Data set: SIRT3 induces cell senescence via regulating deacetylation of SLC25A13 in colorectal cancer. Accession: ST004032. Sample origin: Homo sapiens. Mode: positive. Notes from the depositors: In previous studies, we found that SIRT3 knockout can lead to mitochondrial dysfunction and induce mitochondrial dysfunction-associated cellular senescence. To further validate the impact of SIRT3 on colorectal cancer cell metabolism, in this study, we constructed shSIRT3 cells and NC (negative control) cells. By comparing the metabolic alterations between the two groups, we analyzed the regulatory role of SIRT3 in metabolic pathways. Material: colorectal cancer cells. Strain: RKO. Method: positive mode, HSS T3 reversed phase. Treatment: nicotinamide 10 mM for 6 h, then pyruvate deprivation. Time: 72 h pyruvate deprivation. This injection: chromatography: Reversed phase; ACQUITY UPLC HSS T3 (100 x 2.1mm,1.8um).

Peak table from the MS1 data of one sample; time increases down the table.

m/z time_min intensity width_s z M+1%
724.4842 13.20 7.1e5 5 - -
804.5453 13.20 5.9e5 8 - -
305.1555 13.20 3.7e5 20 - -
421.1080 13.22 2.4e6 14 1 21
312.2512 13.22 1.5e6 4 - -
283.2617 13.22 8.1e5 3 - -
830.5614 13.22 7.2e5 9 - -
814.5669 13.22 6.1e5 8 - -
406.3267 13.22 5.2e5 10 - -
198.1842 13.22 4.7e5 7 - -
436.3375 13.22 3.4e5 4 - -
788.5498 13.22 3.3e5 6 - -
858.5902 13.22 3.2e5 5 - -
103.9554 13.22 3.2e5 16 - -
319.2977 13.23 4.7e6 8 1 24
657.1746 13.23 1.0e6 16 - -
469.2902 13.23 9.8e5 4 - -
790.5672 13.23 8.9e5 8 - -
465.1455 13.23 7.4e5 14 - -
530.3191 13.23 6.7e5 8 - -
676.6752 13.23 6.6e5 7 - -
673.6566 13.23 6.6e5 5 1 57
817.5867 13.23 5.2e5 7 - -
237.2201 13.23 5.0e5 5 - -
715.5398 13.23 4.6e5 6 - -
856.5754 13.23 4.4e5 14 - -
412.2930 13.23 3.8e5 4 - -
377.0933 13.23 3.7e5 6 - -
854.5621 13.23 3.7e5 7 - -
266.2466 13.23 3.6e5 5 - -
796.5735 13.23 3.4e5 14 - -
184.1688 13.23 3.3e5 6 - -
102.1277 13.25 3.9e6 35 1 7
331.2615 13.25 2.8e6 5 1 16
240.2308 13.25 7.2e5 9 - -
226.2154 13.25 5.6e5 9 - -
301.2869 13.25 5.3e5 6 - -
417.3202 13.25 4.0e5 4 - -
136.0475 13.25 3.6e5 7 - -
476.3555 13.26 1.0e6 5 - -
497.2850 13.26 8.3e5 5 - -
255.2304 13.26 8.0e5 7 - -
381.2981 13.26 5.2e5 4 - -
254.2102 13.26 4.2e5 7 - -
217.1036 13.26 3.7e5 40 - -
83.0606 13.28 4.5e6 7 - -
242.2464 13.28 1.8e6 6 - -
316.2288 13.28 1.6e6 8 1 19
663.4622 13.28 9.7e5 8 1 31
453.3164 13.28 9.2e5 4 - -
283.2732 13.28 4.8e5 3 - -
504.3866 13.28 4.5e5 4 - -
796.0721 13.28 4.4e5 8 - -
441.3187 13.28 3.6e5 4 - -
575.4097 13.30 2.3e6 8 1 38
90.9768 13.30 2.0e6 10 - -
619.4356 13.30 1.2e6 10 1 47
449.3577 13.30 8.1e5 9 1 26
254.2463 13.30 7.6e5 12 - -
429.3702 13.30 4.3e5 13 - -
413.3215 13.30 3.2e5 11 - -
487.3579 13.31 3.0e6 9 - -
531.3840 13.31 2.6e6 10 1 36
331.2823 13.31 8.6e5 3 - -
311.2540 13.31 6.0e5 6 - -
783.0638 13.31 4.3e5 21 - -
151.1223 13.31 3.5e5 13 - -
560.3832 13.31 3.4e5 4 - -
443.3318 13.33 4.5e6 10 1 25
399.3058 13.33 3.5e6 10 1 28
537.3075 13.33 2.7e6 6 1 34
355.2797 13.33 2.3e6 9 1 20
270.2776 13.33 2.0e6 6 1 17
137.1067 13.33 1.0e6 79 - -
261.1295 13.33 7.0e5 22 - -
707.4878 13.33 4.5e5 9 - -
422.3819 13.33 4.3e5 5 - -
124.0912 13.33 4.2e5 13 - -
515.3255 13.34 8.3e5 6 - -
850.5491 13.34 5.8e5 12 1 53
411.3419 13.34 4.1e5 3 - -
740.5517 13.36 5.2e6 5 1 44
518.3191 13.36 3.4e6 4 1 25
757.5508 13.36 3.4e6 6 - -
768.5473 13.36 3.3e6 20 - -
298.3087 13.36 3.2e6 7 1 17
810.5861 13.36 2.7e6 5 - -
352.3188 13.36 1.9e6 7 1 21
728.5159 13.36 1.9e6 5 - -
726.5009 13.36 1.7e6 5 - -
807.5671 13.36 1.7e6 7 - -
86.9508 13.36 1.5e6 5 - -
738.5361 13.36 1.3e6 6 - -
799.5391 13.36 1.3e6 6 - -
816.5830 13.36 1.2e6 5 1 55
794.5620 13.36 1.1e6 7 1 66
790.5675 13.36 1.1e6 5 1 51
767.5714 13.36 1.1e6 5 - -
86.9493 13.36 8.9e5 5 - -
658.5062 13.36 8.8e5 8 1 29
